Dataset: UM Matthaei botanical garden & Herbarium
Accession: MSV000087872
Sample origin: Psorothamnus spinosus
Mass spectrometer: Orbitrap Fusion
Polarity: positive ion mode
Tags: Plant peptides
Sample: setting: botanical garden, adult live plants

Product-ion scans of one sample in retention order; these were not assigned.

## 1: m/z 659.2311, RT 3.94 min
99.8688:35 140.0682:74 146.0138:35 175.0369:38 205.0475:283 336.2444:64 336.2794:102 379.3782:38 443.4120:43 462.1476:49 651.7999:43 659.2299:999

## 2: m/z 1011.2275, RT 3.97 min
267.0173:65 417.0474:43 453.0698:199 471.0810:75 525.0916:865 543.1019:999 566.1213:50 746.1343:47 1011.2275:62

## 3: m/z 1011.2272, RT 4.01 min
158.9964:41 267.0189:46 417.0494:61 453.0706:160 471.0803:65 525.0907:876 543.1021:999 566.1180:40 1011.2252:79

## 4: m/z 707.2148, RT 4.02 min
73.0607:54 77.1029:60 82.8988:58 82.9037:66 83.0703:60 336.2539:134 336.2880:143 356.1249:71 374.4633:82 447.0779:82 707.2141:999

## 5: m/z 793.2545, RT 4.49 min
97.0288:90 127.0390:999 137.0596:71 167.0340:114 177.0546:427 201.0546:42 245.0807:79 289.0930:93 291.0857:58 325.1069:103 355.1172:47

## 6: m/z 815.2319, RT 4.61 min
120.8831:75 122.8880:77 143.0894:68 176.9322:76 195.9135:64 243.9361:72 279.0587:76 336.2446:104 443.5289:81 469.1401:90 689.2023:804 749.9601:92 815.2404:999

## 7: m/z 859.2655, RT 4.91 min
97.0288:120 137.0597:127 149.0597:117 165.0550:74 167.0339:107 175.0387:105 177.0543:452 193.0495:999 201.0546:175 213.0536:77 217.0852:69 219.0659:52 245.0806:183 291.0883:66 310.1771:53 325.1075:310 336.2704:63 336.3094:77 336.3432:78 355.1071:151 367.0846:59 457.1545:86 517.1577:50 754.9508:50

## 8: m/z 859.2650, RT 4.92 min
97.0288:137 149.0598:96 165.0553:71 167.0340:232 175.0388:207 177.0547:531 193.0494:999 201.0547:161 217.0709:55 231.0652:89 245.0804:253 309.1305:66 313.7706:69 325.1068:592 355.1080:225 439.1374:80 664.3154:68 674.1428:102 750.8680:66

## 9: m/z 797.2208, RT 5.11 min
336.3009:63 400.3787:38 448.8236:38 509.1423:58 513.4510:40 635.2087:143 671.1932:745 746.0793:58 797.2271:999

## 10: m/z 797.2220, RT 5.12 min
186.9158:51 509.1443:86 671.1936:761 747.2767:107 797.2273:999

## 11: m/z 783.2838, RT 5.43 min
146.1929:53 150.1400:49 178.1690:60 184.0731:136 188.9143:46 218.7819:46 234.2840:57 365.1210:89 379.1367:265 395.1299:131 396.4045:52 409.1236:70 410.1321:67 466.2743:55 549.1925:63 621.2330:366 747.5967:67 783.2812:999

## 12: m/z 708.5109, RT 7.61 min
184.0728:63 439.2024:90 495.2657:910 551.3282:999 607.3908:853 663.4524:585

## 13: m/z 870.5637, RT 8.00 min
459.2169:31 460.2255:20 492.2524:23 516.2495:14 519.2386:118 520.2465:79 531.2388:114 532.2430:17 533.2545:57 548.2780:60 560.2414:19 591.2596:130 592.2663:286 593.2752:51 838.5385:29 870.5633:999

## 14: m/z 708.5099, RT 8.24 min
439.2042:112 495.2659:883 551.3281:999 607.3908:973 663.4532:606

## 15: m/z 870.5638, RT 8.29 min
459.2171:32 460.2245:21 492.2518:23 516.2501:14 519.2387:115 520.2462:83 531.2387:113 532.2426:15 533.2543:56 548.2778:54 560.2401:22 591.2597:137 592.2662:286 593.2746:53 838.5373:29 870.5629:999

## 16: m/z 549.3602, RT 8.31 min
131.1067:46 163.0726:364 177.0883:981 179.1040:111 193.1196:104 207.0988:999 209.1143:107 223.1300:463 239.1249:230 253.1406:771 269.1356:141 283.1512:135 315.1774:122 369.2237:53

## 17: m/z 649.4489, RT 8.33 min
59.0500:43 131.1068:57 177.0883:999 193.1196:409 207.0988:580 223.1301:933 253.1406:633 269.1714:97 283.1523:41 299.1830:73 369.2235:91

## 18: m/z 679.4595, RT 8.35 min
131.1069:48 177.0883:874 193.1196:333 207.0989:449 223.1301:999 253.1407:689 269.1718:115 283.1513:62 299.1826:129 339.2141:47 369.2240:40

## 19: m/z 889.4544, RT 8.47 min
313.2736:126 314.9555:46 335.1664:999 353.1770:73 376.1934:90 465.1700:55 471.1593:445 575.5032:223 647.4337:70 727.3975:69

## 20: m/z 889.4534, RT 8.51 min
313.2735:107 314.9547:53 335.1666:999 337.2732:48 353.1769:55 376.1929:81 465.1714:60 471.1584:443 489.1680:43 575.5020:201 647.4354:70 727.4011:52
